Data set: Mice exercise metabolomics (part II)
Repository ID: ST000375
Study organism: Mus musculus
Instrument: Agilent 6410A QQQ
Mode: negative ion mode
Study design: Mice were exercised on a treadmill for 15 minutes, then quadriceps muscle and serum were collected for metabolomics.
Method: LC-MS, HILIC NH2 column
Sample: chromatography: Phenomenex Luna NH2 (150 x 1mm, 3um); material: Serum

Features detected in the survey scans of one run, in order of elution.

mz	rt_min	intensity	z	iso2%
330.905	22.16	1.6e3	-	-
249.027	22.16	1.5e3	-	-
155.064	22.16	1.3e3	-	-
293.896	22.19	3.1e3	-	-
283.272	22.21	1.3e3	-	-
192.961	22.21	1.0e3	-	-
306.083	22.24	2.5e3	-	-
198.963	22.24	1.1e3	-	-
191.027	22.26	1.5e3	-	-
209.077	22.27	1.1e3	-	-
254.967	22.29	1.3e3	-	-
157.132	22.31	1.1e3	-	-
263.047	22.31	1.0e3	-	-
214.920	22.32	2.3e3	-	-
439.881	22.34	1.2e3	-	-
257.931	22.36	1.7e3	-	-
177.046	22.36	1.6e3	-	-
265.057	22.37	1.3e3	-	-
176.988	22.39	1.7e3	-	-
188.909	22.41	1.3e3	-	-
413.880	22.41	1.0e3	-	-
208.075	22.42	3.8e3	-	-
191.027	22.42	2.0e3	-	-
275.114	22.42	1.1e3	-	-
216.925	22.44	1.1e3	-	-
260.925	22.44	1.0e3	-	-
165.031	22.47	1.5e3	-	-
257.934	22.49	2.1e3	-	-
311.906	22.51	1.9e3	-	-
94.987	22.52	1.6e3	-	-
212.924	22.54	1.2e3	-	-
288.922	22.56	2.3e3	-	-
416.874	22.56	1.1e3	-	-
270.940	22.57	2.1e3	-	-
283.271	22.57	1.3e3	-	-
357.001	22.57	1.1e3	-	-
237.099	22.59	1.1e3	-	-
233.053	22.61	2.2e3	-	-
134.979	22.61	2.0e3	-	-
138.946	22.64	2.4e3	-	-
191.029	22.64	2.0e3	-	-
196.913	22.66	2.1e3	-	-
193.064	22.66	1.7e3	-	-
265.057	22.67	1.2e3	-	-
196.911	22.71	1.9e3	-	-
353.865	22.71	1.1e3	-	-
339.905	22.71	1.0e3	-	-
285.055	22.77	2.9e3	-	-
176.989	22.77	1.5e3	-	-
413.829	22.77	1.2e3	-	-
143.114	22.77	1.1e3	-	-
188.909	22.77	1.0e3	-	-
249.029	22.79	1.7e3	-	-
209.074	22.79	1.3e3	-	-
272.888	22.81	1.8e3	-	-
155.067	22.82	1.4e3	-	-
253.026	22.84	2.4e3	-	-
133.003	22.84	1.0e3	-	-
260.927	22.86	1.5e3	-	-
192.958	22.86	1.1e3	-	-
374.863	22.87	1.3e3	-	-
197.001	22.87	1.2e3	-	-
177.046	22.91	1.8e3	-	-
413.876	22.91	1.6e3	-	-
430.841	22.94	1.9e3	-	-
174.066	22.94	1.3e3	-	-
306.084	22.96	2.3e3	-	-
233.053	22.96	2.0e3	-	-
288.924	22.96	1.9e3	-	-
254.964	22.96	1.6e3	-	-
345.021	22.96	1.0e3	-	-
196.914	22.97	1.8e3	-	-
191.030	22.97	1.6e3	-	-
371.875	22.97	1.6e3	-	-
267.074	22.97	1.1e3	-	-
254.910	22.99	1.7e3	-	-
248.982	23.01	1.3e3	-	-
318.895	23.02	1.7e3	-	-
533.818	23.02	1.2e3	-	-
253.028	23.04	2.4e3	-	-
330.909	23.04	1.4e3	-	-
318.898	23.09	2.1e3	-	-
165.033	23.09	1.2e3	-	-
176.989	23.11	1.5e3	-	-
656.797	23.11	1.2e3	-	-
174.069	23.12	1.1e3	-	-
285.105	23.14	2.7e3	-	-
176.937	23.14	1.8e3	-	-
168.970	23.17	1.8e3	-	-
212.921	23.17	1.5e3	-	-
209.076	23.17	1.3e3	-	-
272.943	23.17	1.1e3	-	-
270.937	23.19	2.2e3	-	-
318.893	23.19	1.8e3	-	-
157.131	23.19	1.5e3	-	-
330.906	23.21	1.4e3	-	-
415.880	23.22	1.8e3	-	-
253.027	23.24	2.6e3	-	-
191.027	23.24	1.7e3	-	-
195.040	23.24	1.6e3	-	-
413.877	23.24	1.5e3	-	-
249.028	23.24	1.3e3	-	-
442.875	23.27	1.3e3	-	-
457.839	23.29	1.6e3	-	-
357.002	23.29	1.5e3	1	-
247.060	23.29	1.4e3	-	-
434.977	23.29	1.1e3	1	-
318.898	23.31	1.8e3	-	-
204.920	23.31	1.1e3	-	-
455.848	23.34	1.0e3	-	-
440.879	23.36	3.4e3	-	-
137.944	23.36	2.2e3	-	-
247.063	23.36	1.4e3	-	-
98.961	23.37	1.4e3	-	-
211.925	23.37	1.1e3	-	-
345.020	23.41	1.1e3	-	-
276.888	23.41	1.1e3	-	-
254.911	23.42	1.8e3	-	-
191.025	23.44	1.7e3	-	-
176.986	23.44	1.6e3	-	-
249.033	23.44	1.6e3	-	-
416.879	23.44	1.5e3	-	-
312.904	23.46	2.0e3	-	-
579.821	23.47	1.5e3	-	-
371.871	23.47	1.4e3	-	-
196.998	23.47	1.4e3	-	-
247.061	23.47	1.3e3	-	-
198.961	23.47	1.2e3	-	-
196.912	23.49	2.5e3	-	-
358.887	23.49	1.3e3	-	-
353.863	23.49	1.3e3	-	-
138.946	23.54	2.1e3	-	-
212.920	23.54	1.3e3	-	-
283.271	23.56	1.4e3	1	-
272.889	23.57	1.8e3	1	-
157.128	23.57	1.3e3	-	-
477.846	23.57	1.2e3	-	-
520.851	23.57	1.1e3	-	-
577.824	23.59	1.6e3	-	-
490.806	23.59	1.5e3	-	-
558.070	23.59	1.1e3	-	-
233.054	23.61	2.5e3	-	-
318.895	23.61	2.4e3	-	-
312.908	23.61	2.1e3	-	-
311.909	23.61	2.0e3	-	-
330.907	23.61	1.4e3	-	-
434.978	23.61	1.3e3	-	-
288.921	23.62	1.9e3	-	-
193.062	23.62	1.7e3	-	-
249.028	23.62	1.4e3	-	-
197.001	23.66	1.3e3	-	-
267.071	23.66	1.0e3	-	-
132.943	23.67	3.6e3	-	-
254.963	23.67	1.2e3	-	-
248.979	23.67	1.2e3	-	-
374.863	23.67	1.1e3	-	-
233.055	23.69	2.3e3	-	-
439.882	23.69	1.9e3	-	-
168.971	23.71	1.6e3	-	-
209.075	23.71	1.4e3	-	-
518.855	23.72	3.5e3	-	-
372.873	23.72	1.6e3	-	-
141.024	23.72	1.3e3	-	-
247.063	23.72	1.2e3	-	-
312.905	23.74	2.5e3	-	-
339.906	23.76	1.1e3	-	-
275.113	23.79	1.1e3	-	-
165.030	23.81	1.1e3	-	-
519.855	23.82	1.6e3	-	-
345.018	23.82	1.3e3	-	-
214.922	23.84	2.6e3	-	-
312.993	23.84	1.7e3	-	-
656.796	23.84	1.5e3	-	-
254.966	23.86	1.7e3	-	-
216.927	23.86	1.0e3	-	-
270.940	23.87	2.0e3	-	-
176.988	23.87	1.6e3	-	-
380.912	23.87	1.6e3	-	-
176.940	23.89	1.5e3	-	-
374.863	23.89	1.1e3	-	-
517.857	23.91	1.8e3	-	-
257.932	23.92	2.6e3	-	-
441.879	23.92	1.6e3	-	-
177.047	23.94	1.9e3	-	-
191.028	23.94	1.8e3	-	-
272.943	23.94	1.2e3	-	-
138.948	23.96	2.2e3	-	-
259.928	23.97	1.9e3	-	-
357.001	23.97	1.7e3	-	-
500.845	24.01	2.0e3	-	-
306.083	24.06	1.9e3	-	-
416.879	24.06	1.8e3	-	-
177.044	24.07	1.5e3	-	-
132.944	24.09	3.1e3	-	-
253.026	24.09	2.3e3	-	-
312.905	24.09	2.3e3	-	-
193.062	24.09	2.1e3	-	-
880.023	24.11	1.0e3	-	-
330.907	24.14	1.4e3	-	-
331.002	24.14	1.2e3	1	-
209.075	24.16	1.3e3	-	-
578.821	24.17	3.2e3	-	-
259.930	24.17	1.8e3	-	-
267.072	24.17	1.1e3	-	-
138.950	24.19	1.5e3	-	-
330.911	24.19	1.2e3	-	-
198.963	24.21	1.3e3	-	-
312.909	24.24	1.9e3	-	-
374.859	24.24	1.3e3	-	-
399.870	24.24	1.2e3	-	-
121.036	24.26	1.4e3	-	-
249.032	24.26	1.3e3	-	-
272.889	24.27	1.8e3	-	-
209.074	24.27	1.4e3	-	-
248.982	24.27	1.2e3	-	-
533.818	24.29	1.6e3	-	-
216.926	24.29	1.1e3	-	-
265.057	24.29	1.1e3	-	-
288.919	24.31	1.9e3	-	-
247.060	24.31	1.6e3	-	-
254.967	24.31	1.4e3	-	-
612.789	24.31	1.2e3	-	-
248.978	24.31	1.1e3	-	-
330.907	24.34	1.6e3	-	-
956.976	24.34	1.3e3	-	-
345.024	24.34	1.2e3	-	-
157.130	24.36	1.6e3	-	-
331.001	24.36	1.2e3	-	-
520.854	24.37	1.2e3	-	-
357.002	24.39	1.7e3	-	-
176.986	24.41	1.8e3	-	-
638.788	24.42	1.2e3	-	-
330.911	24.42	1.1e3	-	-
312.993	24.44	2.1e3	-	-
254.962	24.44	1.7e3	-	-
473.852	24.46	3.5e3	-	-
143.113	24.46	1.1e3	-	-
458.837	24.47	1.6e3	-	-
285.057	24.49	2.9e3	-	-
176.989	24.49	1.9e3	-	-
339.903	24.49	1.0e3	-	-
196.914	24.51	1.9e3	-	-
174.065	24.51	1.5e3	-	-
265.057	24.56	1.3e3	-	-
272.889	24.57	1.4e3	-	-
275.117	24.57	1.0e3	-	-
157.131	24.59	1.2e3	-	-
212.923	24.59	1.0e3	-	-
580.820	24.61	1.2e3	1	-
434.977	24.64	1.2e3	-	-
248.980	24.64	1.2e3	-	-
275.892	24.64	1.2e3	-	-
257.931	24.66	2.0e3	-	-
372.873	24.66	1.9e3	-	-
176.938	24.67	1.9e3	-	-
415.881	24.67	1.9e3	-	-
288.924	24.69	1.7e3	-	-
354.863	24.69	1.6e3	-	-
195.038	24.69	1.6e3	-	-
330.908	24.69	1.5e3	-	-
191.028	24.69	1.4e3	-	-
260.927	24.71	1.5e3	-	-
247.063	24.72	1.6e3	-	-
209.074	24.74	1.3e3	-	-
254.966	24.76	1.7e3	-	-
196.916	24.77	1.8e3	-	-
596.814	24.79	1.1e3	-	-
270.939	24.81	1.5e3	-	-
257.933	24.87	2.3e3	-	-
358.887	24.87	1.3e3	-	-
314.900	24.87	1.0e3	-	-
198.965	24.89	1.1e3	-	-
198.961	24.91	1.0e3	-	-
536.813	24.92	2.1e3	-	-
267.075	24.92	1.2e3	-	-
285.105	24.94	2.9e3	1	-
249.032	24.94	1.2e3	-	-
314.893	24.94	1.1e3	-	-
94.987	24.96	1.6e3	-	-
174.064	24.96	1.4e3	-	-
267.070	24.96	1.0e3	-	-
306.084	24.97	1.3e3	-	-
197.002	24.97	1.3e3	-	-
138.946	24.99	2.4e3	-	-
191.029	24.99	1.2e3	-	-
705.995	24.99	1.0e3	-	-
430.841	25.04	2.7e3	-	-
272.891	25.04	1.6e3	-	-
272.887	25.06	1.4e3	-	-
122.977	25.06	1.0e3	-	-
233.054	25.07	2.6e3	-	-
259.928	25.07	1.7e3	-	-
371.875	25.07	1.6e3	-	-
270.940	25.09	1.7e3	-	-
141.023	25.09	1.3e3	-	-
249.028	25.12	1.6e3	-	-
339.907	25.12	1.1e3	1	-
254.914	25.14	2.0e3	-	-
612.791	25.16	1.2e3	-	-
275.889	25.16	1.1e3	-	-
209.076	25.19	1.5e3	-	-
455.841	25.20	1.5e3	-	-
519.855	25.20	1.3e3	-	-
288.922	25.22	1.7e3	-	-
330.911	25.22	1.2e3	-	-
413.830	25.24	1.5e3	-	-
270.889	25.25	2.6e3	-	-
275.117	25.25	1.1e3	-	-
267.075	25.25	1.1e3	-	-
413.883	25.29	1.7e3	-	-
285.055	25.30	3.5e3	-	-
439.885	25.32	1.6e3	-	-
353.865	25.34	1.6e3	-	-
260.927	25.34	1.3e3	-	-
552.824	25.35	2.5e3	-	-
134.980	25.35	2.0e3	-	-
196.913	25.39	1.9e3	-	-
535.814	25.40	2.5e3	-	-
259.928	25.42	1.7e3	-	-
176.937	25.42	1.7e3	-	-
197.000	25.42	1.6e3	-	-
294.897	25.45	3.7e3	-	-
553.824	25.45	1.2e3	-	-
283.269	25.47	1.0e3	-	-
312.906	25.49	2.5e3	-	-
380.909	25.49	1.2e3	-	-
192.077	25.50	1.4e3	-	-
174.069	25.54	1.4e3	-	-
168.970	25.55	1.8e3	-	-
413.864	25.55	1.5e3	-	-
267.070	25.55	1.1e3	-	-
272.888	25.59	1.3e3	-	-
283.272	25.60	1.5e3	-	-
176.987	25.60	1.4e3	-	-
380.911	25.60	1.4e3	1	-
364.897	25.60	1.4e3	1	-
233.052	25.62	2.5e3	-	-
193.062	25.62	2.3e3	-	-
371.876	25.64	1.9e3	-	-
457.838	25.64	1.8e3	-	-
288.919	25.67	2.1e3	-	-
318.895	25.67	2.0e3	-	-
270.943	25.67	1.6e3	-	-
176.988	25.67	1.3e3	-	-
314.890	25.69	1.2e3	-	-
354.864	25.72	1.6e3	-	-
490.808	25.75	2.0e3	1	-
594.782	25.75	1.7e3	-	-
174.066	25.75	1.6e3	-	-
249.031	25.77	1.2e3	-	-
364.898	25.79	1.4e3	-	-
247.059	25.80	1.6e3	-	-
413.872	25.82	1.6e3	-	-
196.917	25.84	1.9e3	-	-
519.855	25.84	1.2e3	-	-
339.904	25.84	1.1e3	-	-
196.913	25.87	1.8e3	-	-
276.890	25.89	1.2e3	-	-
270.939	25.90	1.5e3	-	-
272.890	25.90	1.3e3	-	-
254.915	25.92	2.3e3	-	-
312.994	25.92	1.8e3	-	-
259.929	25.92	1.7e3	-	-
176.990	25.94	1.6e3	-	-
312.908	25.95	2.2e3	-	-
191.028	25.95	1.3e3	-	-
233.054	25.99	2.4e3	-	-
192.913	26.00	2.3e3	-	-
579.822	26.00	1.2e3	-	-
294.898	26.04	3.7e3	-	-
196.916	26.04	2.1e3	-	-
138.947	26.05	2.1e3	-	-
358.885	26.05	1.1e3	-	-
416.877	26.07	1.5e3	-	-
415.881	26.09	1.8e3	-	-
413.870	26.12	1.6e3	-	-
275.116	26.12	1.2e3	-	-
477.846	26.12	1.1e3	-	-
196.913	26.19	1.9e3	-	-
249.028	26.19	1.4e3	-	-
413.879	26.20	1.7e3	-	-
439.883	26.20	1.4e3	-	-
270.943	26.24	1.6e3	-	-
272.892	26.24	1.5e3	-	-
330.910	26.24	1.2e3	-	-
358.887	26.24	1.1e3	-	-
455.840	26.24	1.0e3	-	-
339.906	26.24	1.0e3	-	-
192.910	26.27	2.1e3	-	-
416.880	26.29	1.3e3	-	-
257.933	26.30	2.3e3	-	-
318.895	26.30	1.9e3	-	-
260.927	26.30	1.4e3	-	-
288.919	26.32	2.1e3	-	-
434.978	26.34	1.5e3	-	-
247.064	26.35	1.8e3	-	-
176.987	26.35	1.5e3	-	-
216.927	26.35	1.1e3	-	-
141.023	26.37	1.3e3	-	-
209.073	26.39	1.3e3	-	-
